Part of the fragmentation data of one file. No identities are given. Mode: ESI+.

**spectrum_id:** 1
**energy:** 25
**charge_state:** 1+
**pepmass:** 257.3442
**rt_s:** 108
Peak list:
57.0707 = 5
71.0863 = 1
81.0341 = 1
88.0762 = 2
89.0602 = 2
90.0636 = 1
99.0445 = 34
127.0391 = 100
133.0859 = 1
134.0893 = 1
145.0495 = 11
161.0795 = 1
183.1016 = 17
240.1520 = 5
END

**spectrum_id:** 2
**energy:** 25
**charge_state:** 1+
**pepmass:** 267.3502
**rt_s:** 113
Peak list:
57.0707 = 4
69.0343 = 2
95.0496 = 1
98.9846 = 100
109.1015 = 1
113.0600 = 3
116.9950 = 4
119.0493 = 39
121.0650 = 4
131.0703 = 2
137.0597 = 1
155.0467 = 9
211.1092 = 3
249.1120 = 1
END

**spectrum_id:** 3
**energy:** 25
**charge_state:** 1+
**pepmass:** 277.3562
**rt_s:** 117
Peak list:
57.0708 = 33
85.0290 = 5
157.0496 = 9
159.1168 = 7
161.0961 = 23
165.0546 = 14
175.1118 = 7
179.1067 = 9
183.1169 = 5
203.1066 = 16
219.1379 = 5
221.1171 = 100
235.1691 = 31
259.1690 = 5
END

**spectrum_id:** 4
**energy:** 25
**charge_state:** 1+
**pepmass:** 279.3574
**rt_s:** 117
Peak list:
57.0708 = 17
71.0863 = 1
119.0494 = 2
149.0233 = 100
167.0339 = 4
205.0859 = 4
223.0964 = 1
END

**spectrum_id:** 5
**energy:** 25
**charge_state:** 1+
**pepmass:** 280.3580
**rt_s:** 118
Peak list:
57.0708 = 20
58.0741 = 7
81.0705 = 3
95.0861 = 3
101.0602 = 4
119.0494 = 4
149.0234 = 100
150.0267 = 96
163.1117 = 5
167.0339 = 5
168.0372 = 4
206.0893 = 6
245.2263 = 3
263.2368 = 4
END

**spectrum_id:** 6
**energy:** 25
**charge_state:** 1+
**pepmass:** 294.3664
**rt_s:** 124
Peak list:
57.0708 = 17
161.0961 = 26
165.0546 = 8
175.1118 = 5
179.1066 = 3
203.1066 = 35
221.1171 = 100
238.1436 = 2
277.1797 = 16
END

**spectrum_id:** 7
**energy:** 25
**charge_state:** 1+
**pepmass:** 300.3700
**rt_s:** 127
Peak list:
57.0707 = 1
62.0609 = 1
87.0446 = 2
89.0603 = 59
100.0761 = 2
107.0706 = 2
133.0860 = 38
177.1121 = 16
195.1226 = 3
239.1487 = 3
240.2683 = 1
282.2789 = 12
283.1750 = 100
283.2628 = 1
END

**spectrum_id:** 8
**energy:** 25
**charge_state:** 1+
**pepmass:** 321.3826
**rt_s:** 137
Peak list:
57.0708 = 59
83.0862 = 60
95.0860 = 54
97.1016 = 60
109.1015 = 65
135.0110 = 59
303.2316 = 100
END

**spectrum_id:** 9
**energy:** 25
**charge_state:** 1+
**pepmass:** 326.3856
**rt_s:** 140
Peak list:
57.0707 = 23
89.0602 = 20
186.2216 = 100
END

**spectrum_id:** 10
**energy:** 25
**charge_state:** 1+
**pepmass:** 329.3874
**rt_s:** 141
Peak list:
55.0187 = 65
57.0707 = 3
71.0863 = 2
73.0291 = 4
85.1017 = 1
89.0061 = 24
98.9846 = 2
115.0215 = 24
143.0161 = 100
161.0266 = 5
END

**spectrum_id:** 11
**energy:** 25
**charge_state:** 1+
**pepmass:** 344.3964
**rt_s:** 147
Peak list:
87.0447 = 2
88.0763 = 3
89.0603 = 66
133.0860 = 48
177.1122 = 15
221.1383 = 3
239.1488 = 3
283.1750 = 2
283.2629 = 1
327.2011 = 100
END

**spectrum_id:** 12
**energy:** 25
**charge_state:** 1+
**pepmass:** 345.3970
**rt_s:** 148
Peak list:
59.0612 = 5
87.0447 = 2
88.0763 = 4
89.0603 = 48
90.0636 = 17
133.0860 = 29
134.0893 = 19
177.1122 = 7
178.1154 = 8
240.1519 = 2
283.2628 = 2
284.1782 = 3
327.2011 = 3
328.2045 = 100
END

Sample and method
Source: Mus musculus
MS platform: Thermo Q Exactive Plus Orbitrap
Run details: material: liver; treatment: 500 nm polystyrene microplastic; dose: 100 mg/kg body weight weekly; time: 12 weeks; condition: 500 nm; sample source: Liver
Title: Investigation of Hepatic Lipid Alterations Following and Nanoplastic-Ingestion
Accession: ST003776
